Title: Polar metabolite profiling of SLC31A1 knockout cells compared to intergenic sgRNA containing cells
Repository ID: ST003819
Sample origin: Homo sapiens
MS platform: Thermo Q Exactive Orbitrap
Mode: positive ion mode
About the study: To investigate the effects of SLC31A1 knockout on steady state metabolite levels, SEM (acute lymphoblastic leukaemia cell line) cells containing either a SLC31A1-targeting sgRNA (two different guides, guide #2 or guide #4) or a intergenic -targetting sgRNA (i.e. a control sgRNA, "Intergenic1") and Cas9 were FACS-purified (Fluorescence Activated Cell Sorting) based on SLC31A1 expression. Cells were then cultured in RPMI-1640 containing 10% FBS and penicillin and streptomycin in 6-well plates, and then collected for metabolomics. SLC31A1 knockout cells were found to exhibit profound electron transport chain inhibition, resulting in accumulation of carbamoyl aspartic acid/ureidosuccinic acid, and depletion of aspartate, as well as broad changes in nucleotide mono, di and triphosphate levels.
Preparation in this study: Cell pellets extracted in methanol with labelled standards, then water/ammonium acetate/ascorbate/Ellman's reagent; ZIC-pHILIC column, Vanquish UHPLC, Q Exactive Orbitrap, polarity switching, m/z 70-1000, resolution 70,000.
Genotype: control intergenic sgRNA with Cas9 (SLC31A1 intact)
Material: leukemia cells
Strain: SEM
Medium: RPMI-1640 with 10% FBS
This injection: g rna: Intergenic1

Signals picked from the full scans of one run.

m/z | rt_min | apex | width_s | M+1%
103.087 | 0.47 | 5.6e5 | 4 | -
119.082 | 0.47 | 3.5e5 | 6 | -
126.103 | 0.47 | 1.7e5 | 9 | -
87.092 | 0.47 | 1.5e5 | 10 | -
151.098 | 0.49 | 1.2e5 | 12 | -
98.071 | 0.55 | 9.3e5 | 15 | -
103.087 | 0.67 | 4.8e5 | 5 | -
103.087 | 0.93 | 7.1e5 | 5 | -
119.082 | 0.93 | 3.4e5 | 12 | -
87.092 | 0.93 | 1.5e5 | 7 | -
128.118 | 0.93 | 1.2e5 | 7 | -
146.980 | 1.01 | 1.6e5 | 79 | -
102.066 | 1.03 | 2.4e5 | 12 | -
156.077 | 1.03 | 2.3e5 | 16 | -
141.077 | 1.03 | 2.0e5 | 12 | -
170.092 | 1.03 | 1.8e5 | 12 | -
142.061 | 1.03 | 1.5e5 | 12 | -
145.097 | 1.03 | 1.4e5 | 11 | -
116.082 | 1.03 | 1.1e5 | 12 | -
154.097 | 1.10 | 2.4e5 | 16 | -
169.108 | 1.10 | 1.8e5 | 12 | -
181.108 | 1.10 | 1.3e5 | 11 | -
193.108 | 1.10 | 1.3e5 | 12 | -
144.982 | 1.12 | 3.5e5 | 91 | -
238.199 | 1.12 | 2.0e5 | 73 | -
155.093 | 1.14 | 2.1e5 | 16 | -
194.104 | 1.14 | 1.5e5 | 6 | -
208.119 | 1.14 | 1.1e5 | 13 | -
128.118 | 1.22 | 1.1e5 | 9 | -
103.087 | 1.26 | 6.2e5 | 12 | -
119.081 | 1.26 | 2.7e5 | 15 | -
87.092 | 1.26 | 1.4e5 | 11 | -
172.133 | 1.36 | 9.8e5 | 29 | -
97.076 | 1.46 | 1.1e6 | 5 | -
102.066 | 1.46 | 1.0e6 | 5 | -
137.082 | 1.46 | 9.7e5 | 5 | -
110.071 | 1.46 | 8.6e5 | 5 | -
117.066 | 1.46 | 7.5e5 | 5 | -
154.097 | 1.46 | 7.4e5 | 5 | -
156.077 | 1.46 | 7.2e5 | 5 | -
155.093 | 1.46 | 7.1e5 | 14 | -
99.055 | 1.46 | 6.1e5 | 8 | -
167.093 | 1.46 | 6.0e5 | 14 | -
141.077 | 1.46 | 5.9e5 | 11 | -
151.098 | 1.46 | 5.9e5 | 5 | -
152.082 | 1.46 | 5.6e5 | 5 | -
179.093 | 1.46 | 5.6e5 | 14 | -
136.087 | 1.46 | 5.5e5 | 19 | -
113.071 | 1.46 | 5.3e5 | 5 | -
128.082 | 1.46 | 5.3e5 | 5 | -
145.097 | 1.46 | 5.3e5 | 14 | -
114.066 | 1.46 | 5.1e5 | 8 | -
116.082 | 1.46 | 5.1e5 | 7 | -
165.077 | 1.46 | 4.0e5 | 5 | -
87.055 | 1.46 | 3.7e5 | 4 | -
183.088 | 1.46 | 3.4e5 | 8 | -
84.056 | 1.46 | 3.4e5 | 5 | -
143.081 | 1.46 | 3.3e5 | 7 | -
195.088 | 1.46 | 3.1e5 | 11 | -
139.098 | 1.46 | 3.1e5 | 7 | -
168.077 | 1.46 | 3.0e5 | 8 | -
144.077 | 1.46 | 3.0e5 | 4 | -
111.055 | 1.46 | 2.9e5 | 11 | -
89.071 | 1.46 | 2.9e5 | 4 | -
164.093 | 1.46 | 2.4e5 | 7 | -
100.039 | 1.46 | 2.2e5 | 4 | -
141.066 | 1.46 | 2.0e5 | 12 | -
169.072 | 1.46 | 1.9e5 | 4 | -
236.114 | 1.46 | 1.8e5 | 6 | -
157.097 | 1.46 | 1.4e5 | 13 | -
195.124 | 1.46 | 1.1e5 | 7 | -
577.519 | 1.50 | 4.0e5 | 8 | -
385.273 | 1.50 | 1.8e5 | 5 | -
87.623 | 1.52 | 9.7e5 | 7 | -
887.561 | 1.52 | 8.4e5 | 15 | 48
902.574 | 1.52 | 7.1e5 | 10 | 48
814.559 | 1.52 | 6.4e5 | 10 | 52
882.602 | 1.52 | 6.4e5 | 17 | -
788.540 | 1.52 | 5.3e5 | 22 | -
605.549 | 1.52 | 5.2e5 | 10 | -
762.528 | 1.52 | 4.9e5 | 18 | 40
629.548 | 1.52 | 4.7e5 | 14 | -
84.284 | 1.52 | 4.5e5 | 7 | -
812.543 | 1.52 | 4.0e5 | 17 | 56
638.571 | 1.52 | 3.9e5 | 8 | -
930.605 | 1.52 | 3.6e5 | 12 | -
625.518 | 1.52 | 2.6e5 | 7 | -
885.546 | 1.52 | 2.6e5 | 7 | -
886.552 | 1.52 | 2.6e5 | 5 | -
928.590 | 1.52 | 2.2e5 | 5 | -
87.839 | 1.52 | 1.9e5 | 6 | -
865.577 | 1.52 | 1.7e5 | 5 | -
776.554 | 1.54 | 1.1e6 | 22 | 68
680.478 | 1.54 | 1.0e6 | 9 | 51
885.366 | 1.54 | 8.6e5 | 9 | 49
830.567 | 1.54 | 7.3e5 | 16 | -
89.842 | 1.54 | 6.8e5 | 5 | -
691.311 | 1.54 | 6.7e5 | 7 | -
880.586 | 1.54 | 5.9e5 | 12 | -
126.066 | 1.54 | 5.5e5 | 13 | -
869.371 | 1.54 | 4.3e5 | 6 | -
153.077 | 1.54 | 3.8e5 | 8 | -
131.081 | 1.54 | 3.8e5 | 7 | -
603.534 | 1.54 | 3.7e5 | 10 | -
558.434 | 1.54 | 3.3e5 | 8 | -
630.259 | 1.54 | 3.1e5 | 9 | -
127.087 | 1.54 | 2.9e5 | 14 | -
693.327 | 1.54 | 2.9e5 | 6 | -
878.567 | 1.54 | 2.9e5 | 12 | -
211.180 | 1.54 | 2.8e5 | 35 | -
163.098 | 1.54 | 2.7e5 | 8 | -
612.554 | 1.54 | 2.7e5 | 12 | -
92.508 | 1.54 | 2.6e5 | 7 | -
530.403 | 1.54 | 2.4e5 | 7 | -
668.400 | 1.54 | 2.3e5 | 5 | -
686.570 | 1.54 | 2.2e5 | 5 | -
640.586 | 1.54 | 2.1e5 | 6 | -
684.555 | 1.54 | 2.1e5 | 5 | -
658.291 | 1.56 | 1.2e6 | 8 | 27
778.570 | 1.56 | 1.1e6 | 25 | 53
170.092 | 1.56 | 6.4e5 | 14 | -
137.082 | 1.56 | 6.3e5 | 7 | -
646.255 | 1.56 | 6.1e5 | 10 | -
685.202 | 1.56 | 5.5e5 | 8 | 57
169.108 | 1.56 | 5.1e5 | 9 | -
156.077 | 1.56 | 5.0e5 | 12 | -
520.508 | 1.56 | 4.3e5 | 12 | -
688.264 | 1.56 | 4.2e5 | 9 | -
544.419 | 1.56 | 4.2e5 | 6 | -
824.613 | 1.56 | 3.9e5 | 12 | -
138.066 | 1.56 | 3.9e5 | 9 | -
78.173 | 1.56 | 3.9e5 | 8 | -
84.731 | 1.56 | 3.2e5 | 8 | -
506.529 | 1.56 | 3.0e5 | 9 | -
71.085 | 1.56 | 2.3e5 | 7 | -
92.844 | 1.56 | 2.3e5 | 5 | -
376.036 | 1.56 | 2.2e5 | 5 | -
866.659 | 1.56 | 2.2e5 | 6 | -
339.289 | 1.56 | 2.2e5 | 9 | -
81.617 | 1.56 | 2.1e5 | 5 | -
690.279 | 1.56 | 1.9e5 | 7 | -
190.050 | 1.58 | 1.1e6 | 9 | -
637.304 | 1.58 | 1.0e6 | 8 | 30
856.581 | 1.58 | 1.0e6 | 13 | 67
672.271 | 1.58 | 1.0e6 | 12 | 33
822.633 | 1.58 | 9.6e5 | 20 | 52
860.612 | 1.58 | 8.8e5 | 15 | 77
692.294 | 1.58 | 7.7e5 | 9 | 29
804.551 | 1.58 | 7.2e5 | 18 | -
797.586 | 1.58 | 6.6e5 | 15 | -
538.519 | 1.58 | 5.8e5 | 13 | -
822.597 | 1.58 | 5.5e5 | 16 | -
716.522 | 1.58 | 5.4e5 | 18 | -
167.034 | 1.58 | 4.7e5 | 10 | -
411.361 | 1.58 | 4.2e5 | 15 | -
89.618 | 1.58 | 4.1e5 | 8 | -
758.219 | 1.58 | 3.6e5 | 10 | -
781.589 | 1.58 | 3.2e5 | 10 | -
610.183 | 1.58 | 3.2e5 | 9 | -
691.544 | 1.58 | 2.9e5 | 17 | -
818.567 | 1.58 | 2.8e5 | 7 | -
826.628 | 1.58 | 2.8e5 | 8 | -
87.511 | 1.60 | 1.1e6 | 21 | -
700.570 | 1.60 | 9.2e5 | 14 | -
125.000 | 1.60 | 9.2e5 | 22 | -
87.734 | 1.60 | 9.0e5 | 13 | -
84.284 | 1.60 | 8.2e5 | 15 | -
90.066 | 1.60 | 8.0e5 | 8 | -
854.566 | 1.60 | 7.8e5 | 18 | -
858.596 | 1.60 | 6.3e5 | 21 | -
684.202 | 1.60 | 5.8e5 | 9 | -
778.535 | 1.60 | 4.2e5 | 9 | -
92.732 | 1.60 | 4.1e5 | 13 | -
87.175 | 1.60 | 3.9e5 | 13 | -
92.508 | 1.60 | 3.8e5 | 11 | -
388.342 | 1.60 | 3.7e5 | 7 | -
86.951 | 1.60 | 3.6e5 | 15 | -
89.953 | 1.60 | 3.6e5 | 17 | -
84.396 | 1.60 | 3.5e5 | 18 | -
90.290 | 1.60 | 3.4e5 | 16 | -
82.951 | 1.60 | 3.3e5 | 11 | -
883.605 | 1.60 | 3.1e5 | 9 | 82
738.541 | 1.60 | 2.9e5 | 9 | -
547.520 | 1.60 | 2.8e5 | 8 | -
531.407 | 1.60 | 2.5e5 | 9 | -
87.846 | 1.60 | 2.5e5 | 14 | -
92.956 | 1.60 | 2.3e5 | 8 | -
198.185 | 1.60 | 2.2e5 | 5 | -
92.620 | 1.60 | 2.0e5 | 12 | -
312.326 | 1.62 | 1.1e6 | 11 | -
818.604 | 1.62 | 1.0e6 | 13 | 55
321.315 | 1.62 | 9.0e5 | 12 | -
81.505 | 1.62 | 5.4e5 | 12 | -
820.582 | 1.62 | 5.0e5 | 14 | 67
429.372 | 1.62 | 4.9e5 | 8 | -
764.555 | 1.62 | 4.6e5 | 12 | -
740.521 | 1.62 | 4.6e5 | 14 | -
90.177 | 1.62 | 4.3e5 | 21 | -
831.571 | 1.62 | 4.2e5 | 13 | -
84.618 | 1.62 | 3.5e5 | 17 | -
702.539 | 1.62 | 3.4e5 | 9 | -
674.504 | 1.62 | 3.2e5 | 5 | -
881.588 | 1.62 | 3.2e5 | 12 | -
78.503 | 1.62 | 3.1e5 | 16 | -
282.279 | 1.62 | 2.8e5 | 8 | -
81.618 | 1.62 | 2.7e5 | 8 | -
85.394 | 1.62 | 2.5e5 | 13 | -
568.217 | 1.62 | 2.4e5 | 6 | -
83.062 | 1.62 | 2.0e5 | 8 | -
798.597 | 1.64 | 9.3e5 | 18 | 50
73.076 | 1.64 | 8.0e5 | 10 | -
366.372 | 1.64 | 8.0e5 | 13 | -
720.551 | 1.64 | 8.0e5 | 22 | -
369.351 | 1.64 | 5.4e5 | 8 | -
616.462 | 1.64 | 5.1e5 | 13 | -
388.211 | 1.64 | 5.1e5 | 14 | -
319.299 | 1.64 | 4.3e5 | 13 | -
648.627 | 1.64 | 4.0e5 | 14 | -
755.573 | 1.64 | 3.6e5 | 16 | -
726.538 | 1.64 | 3.2e5 | 14 | -
84.731 | 1.64 | 3.2e5 | 9 | -
284.294 | 1.64 | 3.1e5 | 8 | -
75.074 | 1.64 | 2.8e5 | 6 | -
112.087 | 1.65 | 1.2e6 | 10 | -
716.557 | 1.65 | 1.1e6 | 18 | -
101.071 | 1.65 | 1.1e6 | 14 | -
163.082 | 1.65 | 1.1e6 | 15 | -
767.574 | 1.65 | 7.8e5 | 17 | -
842.658 | 1.65 | 5.6e5 | 23 | 66
310.310 | 1.65 | 5.5e5 | 16 | -
678.504 | 1.65 | 4.6e5 | 18 | -
855.570 | 1.65 | 4.5e5 | 15 | -
97.076 | 1.65 | 4.2e5 | 10 | -
121.028 | 1.65 | 4.2e5 | 8 | -
313.321 | 1.65 | 4.1e5 | 14 | -
859.600 | 1.65 | 4.0e5 | 10 | -
89.618 | 1.65 | 3.1e5 | 9 | -
337.329 | 1.67 | 1.1e6 | 17 | -
748.523 | 1.67 | 9.7e5 | 15 | 51
863.627 | 1.67 | 8.6e5 | 18 | -
692.556 | 1.67 | 8.4e5 | 21 | 71
771.605 | 1.67 | 6.5e5 | 18 | -
764.600 | 1.67 | 6.2e5 | 22 | -
690.540 | 1.67 | 6.1e5 | 16 | -
87.398 | 1.67 | 5.7e5 | 20 | -
742.536 | 1.67 | 5.5e5 | 21 | -
365.135 | 1.67 | 5.0e5 | 7 | -
864.641 | 1.67 | 5.0e5 | 14 | -
811.665 | 1.67 | 5.0e5 | 23 | -
754.535 | 1.67 | 4.3e5 | 15 | -
173.132 | 1.67 | 3.5e5 | 37 | -
329.004 | 1.69 | 1.1e6 | 17 | -
334.310 | 1.69 | 1.0e6 | 15 | 31
719.540 | 1.69 | 9.3e5 | 18 | -
84.507 | 1.69 | 8.0e5 | 18 | -
652.456 | 1.69 | 5.7e5 | 17 | -
815.693 | 1.69 | 5.5e5 | 29 | -
208.178 | 1.69 | 4.8e5 | 11 | -
728.556 | 1.69 | 3.5e5 | 14 | -
676.544 | 1.69 | 3.1e5 | 11 | -
745.592 | 1.71 | 1.2e6 | 20 | -
775.638 | 1.71 | 1.1e6 | 23 | -
796.581 | 1.71 | 1.0e6 | 20 | -
725.529 | 1.71 | 9.2e5 | 22 | -
502.040 | 1.71 | 6.8e5 | 15 | -
78.174 | 1.71 | 6.4e5 | 15 | -
350.305 | 1.71 | 5.7e5 | 14 | -
392.253 | 1.71 | 5.5e5 | 13 | -
732.584 | 1.71 | 5.2e5 | 8 | 75
650.438 | 1.71 | 5.1e5 | 17 | -
717.588 | 1.71 | 4.9e5 | 18 | -
331.002 | 1.71 | 4.9e5 | 8 | -
275.112 | 1.71 | 4.8e5 | 11 | -
722.509 | 1.71 | 4.7e5 | 15 | -
370.331 | 1.71 | 4.6e5 | 18 | -
81.392 | 1.71 | 4.1e5 | 11 | -
742.572 | 1.71 | 4.1e5 | 13 | -
251.000 | 1.71 | 3.8e5 | 13 | -
972.731 | 1.71 | 3.8e5 | 18 | -
78.285 | 1.71 | 3.6e5 | 21 | -
339.216 | 1.71 | 3.4e5 | 7 | -
98.984 | 1.71 | 2.9e5 | 16 | -
352.159 | 1.73 | 1.2e6 | 11 | -
287.236 | 1.73 | 7.7e5 | 22 | -
87.734 | 1.73 | 7.6e5 | 14 | -
802.628 | 1.73 | 6.1e5 | 20 | -
500.379 | 1.73 | 6.1e5 | 11 | -
731.604 | 1.73 | 5.9e5 | 20 | -
717.560 | 1.73 | 5.7e5 | 20 | -
189.164 | 1.73 | 5.1e5 | 17 | -
870.992 | 1.73 | 4.8e5 | 10 | -
191.179 | 1.73 | 4.8e5 | 8 | -
824.649 | 1.73 | 4.5e5 | 23 | -
107.085 | 1.73 | 4.3e5 | 16 | -
185.077 | 1.73 | 4.1e5 | 15 | -
841.647 | 1.73 | 3.7e5 | 18 | -
462.966 | 1.73 | 3.1e5 | 11 | -
329.211 | 1.73 | 2.6e5 | 22 | -
866.037 | 1.75 | 8.1e5 | 8 | -
449.148 | 1.75 | 7.0e5 | 10 | -
150.069 | 1.75 | 6.7e5 | 9 | -
291.232 | 1.75 | 6.3e5 | 13 | -
359.148 | 1.75 | 6.3e5 | 25 | -
749.620 | 1.75 | 5.7e5 | 23 | -
165.079 | 1.75 | 5.5e5 | 16 | -
689.557 | 1.75 | 5.3e5 | 18 | -
721.555 | 1.75 | 5.0e5 | 18 | -
664.526 | 1.75 | 4.7e5 | 14 | -
119.085 | 1.75 | 4.6e5 | 25 | -
78.779 | 1.75 | 4.2e5 | 16 | -
316.117 | 1.75 | 4.0e5 | 5 | -
89.842 | 1.75 | 3.9e5 | 8 | -
119.062 | 1.75 | 3.4e5 | 10 | -
791.622 | 1.77 | 1.1e6 | 23 | -
425.010 | 1.77 | 1.1e6 | 11 | -
720.587 | 1.77 | 1.1e6 | 25 | 61
814.684 | 1.77 | 1.1e6 | 22 | -
675.541 | 1.77 | 1.1e6 | 16 | -
530.287 | 1.77 | 9.7e5 | 14 | -
378.968 | 1.77 | 9.6e5 | 10 | -
395.292 | 1.77 | 8.8e5 | 14 | -
466.175 | 1.77 | 8.3e5 | 13 | -
730.571 | 1.77 | 8.1e5 | 17 | 62
780.586 | 1.77 | 7.7e5 | 23 | -
235.169 | 1.77 | 7.1e5 | 26 | -
384.295 | 1.77 | 5.8e5 | 9 | -
243.183 | 1.77 | 4.8e5 | 11 | -
338.268 | 1.77 | 4.4e5 | 11 | -
81.505 | 1.77 | 4.1e5 | 13 | -
280.263 | 1.77 | 3.8e5 | 11 | -
277.200 | 1.77 | 3.2e5 | 11 | -
327.008 | 1.79 | 1.1e6 | 13 | -
476.004 | 1.79 | 1.1e6 | 13 | -
306.125 | 1.79 | 7.9e5 | 13 | -
522.355 | 1.79 | 7.8e5 | 24 | -
442.337 | 1.79 | 6.9e5 | 15 | -
438.972 | 1.79 | 6.6e5 | 10 | -
293.195 | 1.79 | 6.5e5 | 6 | -
277.216 | 1.79 | 6.1e5 | 18 | -
558.420 | 1.79 | 5.5e5 | 15 | -
315.270 | 1.79 | 5.2e5 | 17 | -
605.549 | 1.79 | 4.8e5 | 8 | -
314.971 | 1.79 | 4.5e5 | 17 | -
162.076 | 1.79 | 4.5e5 | 8 | -
299.161 | 1.79 | 4.4e5 | 6 | -
123.117 | 1.79 | 4.4e5 | 17 | -
297.242 | 1.79 | 4.1e5 | 9 | -
453.368 | 1.79 | 4.0e5 | 16 | -
281.174 | 1.81 | 1.0e6 | 19 | 27
171.138 | 1.81 | 9.6e5 | 9 | -
118.067 | 1.81 | 9.6e5 | 7 | -
237.112 | 1.81 | 7.3e5 | 8 | -
221.117 | 1.81 | 7.0e5 | 17 | -
106.013 | 1.81 | 6.3e5 | 13 | -
249.185 | 1.81 | 5.8e5 | 16 | -
307.226 | 1.81 | 5.1e5 | 14 | -
292.109 | 1.81 | 5.1e5 | 8 | -
279.231 | 1.81 | 5.0e5 | 19 | -
177.091 | 1.81 | 4.2e5 | 18 | -
337.237 | 1.81 | 3.7e5 | 13 | -
367.268 | 1.81 | 2.5e5 | 8 | -
282.206 | 1.83 | 1.2e6 | 19 | -
267.195 | 1.83 | 1.1e6 | 18 | -
163.082 | 1.83 | 1.1e6 | 7 | -
118.069 | 1.83 | 9.1e5 | 5 | -
215.143 | 1.83 | 8.2e5 | 21 | -
209.117 | 1.83 | 7.6e5 | 13 | -
293.211 | 1.83 | 6.9e5 | 13 | -
247.169 | 1.83 | 6.9e5 | 18 | -
345.205 | 1.83 | 6.6e5 | 17 | -
148.051 | 1.83 | 6.6e5 | 13 | -
209.060 | 1.83 | 6.2e5 | 13 | -
266.183 | 1.83 | 6.0e5 | 22 | -
295.226 | 1.83 | 5.9e5 | 21 | -
293.174 | 1.83 | 5.8e5 | 9 | -
289.216 | 1.83 | 5.2e5 | 16 | -
285.221 | 1.83 | 4.4e5 | 14 | -
321.205 | 1.83 | 4.3e5 | 15 | -
295.190 | 1.83 | 3.7e5 | 7 | -
123.044 | 1.83 | 3.1e5 | 15 | -
95.085 | 1.83 | 2.3e5 | 22 | -
309.227 | 1.85 | 8.8e5 | 10 | -
305.211 | 1.85 | 7.0e5 | 11 | -
353.078 | 1.85 | 6.7e5 | 19 | -
346.164 | 1.85 | 6.5e5 | 22 | -
187.148 | 1.85 | 6.5e5 | 17 | -
258.148 | 1.85 | 6.1e5 | 15 | -
255.122 | 1.85 | 4.3e5 | 14 | -
567.003 | 1.85 | 4.2e5 | 7 | -
237.185 | 1.85 | 4.1e5 | 17 | -
309.206 | 1.85 | 3.7e5 | 21 | -
424.026 | 1.85 | 3.6e5 | 10 | -
510.391 | 1.85 | 3.6e5 | 5 | -
402.190 | 1.85 | 3.6e5 | 14 | -
225.148 | 1.85 | 3.2e5 | 14 | -
115.075 | 1.85 | 3.1e5 | 15 | -
181.086 | 1.85 | 3.0e5 | 11 | -
289.179 | 1.85 | 2.7e5 | 15 | -
496.339 | 1.86 | 8.8e5 | 23 | 28
209.153 | 1.86 | 8.6e5 | 21 | -
